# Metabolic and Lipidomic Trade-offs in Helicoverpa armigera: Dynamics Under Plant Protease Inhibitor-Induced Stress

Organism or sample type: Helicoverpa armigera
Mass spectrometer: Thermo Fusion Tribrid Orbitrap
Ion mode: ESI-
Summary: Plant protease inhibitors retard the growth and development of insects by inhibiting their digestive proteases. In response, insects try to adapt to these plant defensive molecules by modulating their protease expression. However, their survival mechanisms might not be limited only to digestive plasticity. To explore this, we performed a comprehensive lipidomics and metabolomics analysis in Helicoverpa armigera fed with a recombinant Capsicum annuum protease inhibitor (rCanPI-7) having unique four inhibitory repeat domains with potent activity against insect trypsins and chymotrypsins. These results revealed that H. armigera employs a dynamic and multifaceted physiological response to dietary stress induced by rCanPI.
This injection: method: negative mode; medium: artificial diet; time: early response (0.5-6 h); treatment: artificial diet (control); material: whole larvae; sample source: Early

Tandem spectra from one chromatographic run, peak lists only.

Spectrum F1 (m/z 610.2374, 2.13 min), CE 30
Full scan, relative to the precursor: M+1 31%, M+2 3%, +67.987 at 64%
m/z	relative abundance
145.075	78
152.996	744
262.010	185
277.217	999
280.019	177
288.161	76
364.902	87
455.218	316
474.262	417
542.250	876
561.616	85

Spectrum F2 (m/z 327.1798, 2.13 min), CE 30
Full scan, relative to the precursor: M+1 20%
m/z	relative abundance
99.881	24
102.948	83
124.159	25
146.938	58
175.986	25
185.008	47
186.016	24
320.015	23
327.181	999

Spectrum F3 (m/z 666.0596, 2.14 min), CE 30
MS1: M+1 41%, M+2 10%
m/z	relative abundance
95.063	25
110.872	29
132.964	24
202.093	30
474.882	33
479.881	28
586.148	30
666.059	999

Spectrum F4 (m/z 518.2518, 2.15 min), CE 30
m/z	relative abundance
88.983	34
152.996	571
193.893	34
253.217	297
279.233	999
382.279	115
431.220	97

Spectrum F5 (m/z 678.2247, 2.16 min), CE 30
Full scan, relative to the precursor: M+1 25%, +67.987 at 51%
m/z	relative abundance
90.038	120
96.903	122
100.933	148
130.984	119
152.996	154
204.865	135
277.217	537
360.929	133
394.453	120
455.217	206
542.250	999
605.266	139

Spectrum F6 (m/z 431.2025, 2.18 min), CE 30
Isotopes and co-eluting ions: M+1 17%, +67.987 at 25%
m/z	relative abundance
112.985	390
152.995	184
167.900	123
199.245	137
238.790	126
240.177	146
277.217	307
295.227	999

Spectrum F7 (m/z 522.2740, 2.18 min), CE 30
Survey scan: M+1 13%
m/z	relative abundance
78.959	53
152.996	999
153.999	231
155.000	251
197.835	46
407.386	53
435.242	211

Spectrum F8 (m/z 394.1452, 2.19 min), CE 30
m/z	relative abundance
93.000	182
93.901	145
99.925	286
148.810	239
148.818	454
148.826	552
148.835	870
148.844	461
148.852	334
148.860	203
148.868	210
200.876	175
326.168	184
326.187	999

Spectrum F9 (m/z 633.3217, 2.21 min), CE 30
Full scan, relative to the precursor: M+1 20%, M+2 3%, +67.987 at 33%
m/z	relative abundance
112.985	999
113.989	75
279.233	29
280.236	44

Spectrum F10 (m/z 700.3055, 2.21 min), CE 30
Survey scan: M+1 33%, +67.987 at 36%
m/z	relative abundance
112.985	999
180.972	29
279.232	60

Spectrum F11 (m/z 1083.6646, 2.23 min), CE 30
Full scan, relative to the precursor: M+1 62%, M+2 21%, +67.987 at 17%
m/z	relative abundance
242.080	28
279.233	999
504.309	443

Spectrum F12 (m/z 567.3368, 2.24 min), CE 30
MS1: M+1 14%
m/z	relative abundance
244.084	24
279.233	472
280.236	999
281.239	625
282.242	470
505.311	26
506.317	27
507.318	143
